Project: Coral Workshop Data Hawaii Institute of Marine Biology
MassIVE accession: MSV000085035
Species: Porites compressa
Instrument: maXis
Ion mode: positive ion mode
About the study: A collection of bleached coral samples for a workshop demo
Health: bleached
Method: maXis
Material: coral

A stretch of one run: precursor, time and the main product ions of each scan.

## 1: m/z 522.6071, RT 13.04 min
m/z 132.9873|545, 158.9666|999, 180.8974|536, 184.9806|726, 202.9559|454, 209.0743|554, 226.9536|663, 230.9321|608, 270.3256|935, 325.0814|481, 384.1965|472, 385.1880|445, 456.2547|490, 471.4748|481.

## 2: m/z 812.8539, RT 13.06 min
m/z 150.1268|355, 158.9632|937, 226.9522|999, 227.9523|279, 265.9620|355, 282.1002|217, 336.9284|519, 362.9355|214, 403.9450|207, 404.9121|799, 431.9263|227, 472.9135|319, 540.8900|240, 757.5134|289.

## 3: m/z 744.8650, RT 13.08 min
m/z 158.9656|509, 226.9508|779, 242.9323|245, 268.9486|332, 336.9286|270, 404.9138|859, 430.9090|335, 472.9034|999, 474.9132|323, 498.9011|211, 540.8928|695, 582.8723|310, 608.8764|245, 650.8588|220.

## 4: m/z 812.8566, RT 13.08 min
m/z 158.9675|346, 226.9525|999, 378.9048|126, 404.9153|199, 430.9127|147, 469.9227|115, 472.9001|424, 498.9062|227, 518.9528|108, 540.8854|335, 585.8906|110, 605.9125|120, 608.8807|162, 676.8628|323.

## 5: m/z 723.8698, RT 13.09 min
m/z 129.9836|148, 158.9662|218, 226.9524|999, 227.9653|141, 294.9451|235, 351.3053|139, 362.9305|246, 430.9084|265, 448.9384|182, 453.8711|163, 472.8902|178, 566.8817|158, 608.8748|173, 676.8580|150.

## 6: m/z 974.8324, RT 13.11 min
m/z 158.9655|332, 226.9513|932, 227.9574|108, 270.9726|107, 294.9352|119, 362.9266|413, 430.9138|999, 431.9147|116, 432.9131|106, 498.9006|241, 566.8928|856, 634.8754|252, 702.8684|293, 703.8510|169.

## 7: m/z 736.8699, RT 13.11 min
m/z 158.9614|175, 226.9532|999, 227.9577|343, 362.9254|734, 363.9264|141, 430.9131|708, 431.9108|193, 498.9001|448, 522.5995|172, 566.8824|170, 634.8683|226, 650.8571|126, 702.8429|244, 703.8685|148.

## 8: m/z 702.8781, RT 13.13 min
m/z 158.9638|105, 159.9684|21, 226.9527|999, 227.9538|84, 227.9832|28, 294.9398|100, 362.9270|221, 363.9282|49, 364.9307|22, 430.9155|139, 498.9038|27.

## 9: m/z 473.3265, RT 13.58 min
m/z 149.0444|268, 150.0143|175, 152.0050|171, 194.9383|169, 200.0606|259, 202.0599|295, 223.0610|283, 268.1364|180, 304.8339|205, 330.8860|175, 378.8186|169, 394.8900|171, 443.8695|180, 473.3223|999.

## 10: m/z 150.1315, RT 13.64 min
m/z 92.0565|24, 97.9586|25, 104.0116|24, 107.0749|30, 108.0764|24, 110.9766|23, 117.0622|24, 120.0812|234, 121.0895|27, 122.1008|28, 133.0901|26, 134.0979|595, 135.1053|999, 136.1089|116.

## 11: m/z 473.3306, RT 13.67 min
m/z 149.0499|530, 193.9923|484, 200.0581|999, 207.0707|738, 208.0668|438, 223.0629|692, 307.8684|477, 345.3701|454, 356.9006|438, 378.8193|446, 396.7952|446, 397.8226|446, 398.4183|454, 429.8404|469.

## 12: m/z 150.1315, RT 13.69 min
m/z 104.0495|31, 106.9672|39, 115.9623|32, 119.0714|45, 120.0817|334, 121.1014|31, 122.0560|41, 123.1026|43, 133.0833|32, 134.0975|778, 134.9471|30, 135.1051|999, 136.1081|103, 150.1292|162.

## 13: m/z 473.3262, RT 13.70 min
m/z 133.0466|309, 199.0531|640, 223.0630|999, 286.8553|325, 288.8339|314, 306.9160|382, 315.9276|309, 322.3304|370, 373.3967|410, 378.0064|432, 403.0876|404, 421.9794|421, 426.8173|325, 434.0138|331.

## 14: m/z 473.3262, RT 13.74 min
m/z 133.0529|259, 135.0581|263, 149.0354|294, 200.0626|999, 202.0559|352, 203.0583|339, 207.0712|285, 223.0626|673, 316.9098|357, 366.8496|263, 378.8542|343, 387.3497|303, 409.8322|294, 418.7478|299.
